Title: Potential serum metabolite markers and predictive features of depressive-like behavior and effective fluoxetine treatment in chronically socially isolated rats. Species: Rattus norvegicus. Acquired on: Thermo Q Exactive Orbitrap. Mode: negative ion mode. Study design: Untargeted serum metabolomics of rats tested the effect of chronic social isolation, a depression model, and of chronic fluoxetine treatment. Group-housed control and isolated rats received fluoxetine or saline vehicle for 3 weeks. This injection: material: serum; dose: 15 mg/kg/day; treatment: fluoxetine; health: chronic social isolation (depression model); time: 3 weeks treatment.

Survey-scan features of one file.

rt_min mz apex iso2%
0.55 61.9899 1.1e4 -
0.55 89.0344 6.7e3 -
0.61 89.0280 3.8e4 -
0.67 160.8430 8.7e4 -
0.67 162.8402 8.2e4 -
0.67 136.8928 6.6e4 -
0.67 137.0258 1.3e4 -
0.73 138.0321 4.0e4 -
0.73 164.8370 2.4e4 -
0.85 79.9566 3.4e5 -
0.90 110.9770 4.4e5 -
0.90 455.2677 3.3e5 -
0.90 121.0108 1.5e5 -
0.90 141.0168 8.5e4 -
0.90 250.1449 7.0e4 -
0.96 233.1548 5.0e5 -
0.96 475.3064 4.2e5 -
0.96 162.9834 3.1e5 -
0.96 195.1033 2.9e5 -
0.96 297.2433 1.9e5 -
0.96 299.2589 1.8e5 -
0.96 161.0303 9.3e4 -
0.96 421.2249 8.1e4 -
1.01 499.2929 5.2e5 -
1.01 167.0723 4.7e5 -
1.01 349.2021 4.3e5 -
1.01 121.0308 4.1e5 -
1.01 237.1135 3.4e5 -
1.01 134.8663 3.3e5 -
1.01 137.0983 3.2e5 -
1.01 157.0669 3.0e5 -
1.01 183.1033 2.1e5 -
1.01 283.1551 2.1e5 -
1.01 231.9320 2.1e5 -
1.01 477.3227 2.0e5 -
1.01 327.2178 1.9e5 -
1.01 255.1603 1.9e5 -
1.01 136.8643 1.8e5 -
1.01 185.0828 1.7e5 -
1.01 211.1346 1.6e5 -
